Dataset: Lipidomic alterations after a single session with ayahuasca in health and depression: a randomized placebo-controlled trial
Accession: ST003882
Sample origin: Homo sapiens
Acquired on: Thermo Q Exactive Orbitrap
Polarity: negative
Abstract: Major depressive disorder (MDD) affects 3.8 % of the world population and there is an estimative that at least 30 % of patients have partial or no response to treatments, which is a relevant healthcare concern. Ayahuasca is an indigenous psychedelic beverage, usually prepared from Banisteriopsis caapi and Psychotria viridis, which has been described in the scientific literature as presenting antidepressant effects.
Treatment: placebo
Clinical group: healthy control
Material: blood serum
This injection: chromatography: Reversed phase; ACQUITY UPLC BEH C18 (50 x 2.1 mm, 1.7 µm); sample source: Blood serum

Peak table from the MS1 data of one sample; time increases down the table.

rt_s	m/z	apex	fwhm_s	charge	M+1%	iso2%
374	336.894	1.0e5	71	-	-	-
374	241.181	8.6e4	24	-	-	-
374	389.181	8.2e4	25	-	-	-
375	217.013	2.7e5	9	-	-	-
375	209.004	8.3e4	44	-	-	-
376	183.005	9.0e4	3	-	-	-
376	329.161	8.4e4	64	-	-	-
377	300.263	9.1e4	20	-	-	-
377	372.865	8.4e4	17	-	-	-
377	625.237	8.0e4	8	-	-	-
378	140.973	1.0e5	18	-	-	-
378	271.192	7.2e4	5	-	-	-
378	141.022	2.8e5	100	-	-	-
378	149.061	8.3e4	35	-	-	-
378	286.951	8.3e4	13	-	-	-
379	216.989	1.4e5	36	-	-	-
379	285.207	7.8e4	16	-	-	-
379	508.813	7.5e4	18	-	-	-
379	205.160	7.1e4	13	-	-	-
380	187.134	9.1e4	152	-	-	-
380	407.281	7.7e4	7	-	-	-
381	146.960	1.5e5	10	-	-	-
381	304.964	9.5e4	39	-	-	-
381	253.144	8.8e4	11	-	-	-
381	211.931	7.4e4	20	-	-	-
381	403.307	2.9e5	6	-	-	-
381	194.928	9.9e4	91	-	-	-
381	183.005	7.4e4	3	-	-	-
381	305.161	7.1e4	9	-	-	-
382	216.994	3.0e5	79	-	-	-
382	424.856	8.2e4	47	-	-	-
382	157.036	8.0e4	18	-	-	-
383	217.013	3.2e5	19	-	-	-
383	188.898	2.3e5	91	-	-	-
383	146.972	1.7e5	140	-	-	-
383	141.061	1.3e5	29	-	-	-
383	408.870	1.0e5	69	-	-	-
383	492.246	8.7e4	11	-	-	-
384	112.002	8.6e4	17	-	-	-
384	216.984	7.3e4	7	-	-	-
385	141.011	2.8e5	37	-	-	-
385	146.960	1.9e5	17	-	-	-
385	465.335	1.0e5	20	-	-	-
385	406.936	7.7e4	25	-	-	-
385	140.986	7.1e4	32	-	-	-
386	116.080	8.5e4	12	-	-	-
386	217.089	1.4e5	71	-	-	-
386	227.092	8.0e4	4	-	-	-
387	217.014	2.7e5	13	-	-	-
387	129.019	9.2e4	68	-	-	-
387	255.960	7.9e4	43	-	-	-
387	572.805	7.0e4	14	-	-	-
388	113.061	9.9e4	34	-	-	-
388	245.103	7.1e4	14	-	-	-
388	290.906	8.4e4	91	-	-	-
388	224.023	8.0e4	13	-	-	-
388	512.838	7.5e4	6	-	-	-
388	253.144	7.2e4	9	-	-	-
390	141.092	1.0e5	54	-	-	-
390	431.229	9.1e4	12	-	-	-
391	230.028	8.5e4	110	-	-	-
391	423.384	1.0e5	106	-	-	-
391	387.203	8.1e4	25	-	-	-
391	355.010	7.8e4	6	-	-	-
391	211.931	7.6e4	7	-	-	-
391	193.087	7.5e4	9	-	-	-
391	539.346	7.4e4	7	-	-	-
392	197.963	2.0e5	77	-	-	-
392	118.041	1.1e5	17	-	-	-
392	358.951	7.5e4	5	-	-	-
393	249.150	9.2e4	54	-	-	-
393	136.863	8.3e4	35	-	-	-
394	457.998	1.1e5	41	-	-	-
394	299.150	1.0e5	31	-	-	-
394	125.043	1.3e5	9	-	-	-
394	171.066	9.9e4	111	-	-	-
394	219.999	9.1e4	34	-	-	-
395	401.218	1.0e5	20	-	-	-
395	274.962	8.0e4	35	-	-	-
395	375.202	7.2e4	15	-	-	-
395	543.230	7.1e4	9	-	-	-
396	364.928	1.1e5	105	-	-	-
396	508.357	7.9e4	11	-	-	-
396	522.239	7.3e4	28	-	-	-
397	146.960	1.4e5	22	-	-	-
397	257.103	9.2e4	33	-	-	-
397	246.994	9.1e4	12	-	-	-
397	580.362	8.9e4	8	-	-	-
397	406.936	8.3e4	13	-	-	-
397	461.239	8.1e4	7	-	-	-
397	490.873	7.7e4	30	-	-	-
397	229.044	7.2e4	15	-	-	-
397	331.176	7.1e4	8	-	-	-
397	216.916	1.0e5	6	-	-	-
397	547.311	1.0e5	9	-	-	-
398	315.181	7.7e4	16	-	-	-
399	271.228	1.1e5	61	-	-	-
399	206.980	7.1e4	17	-	-	-
399	371.170	8.0e4	15	-	-	-
399	213.113	7.7e4	12	-	-	-
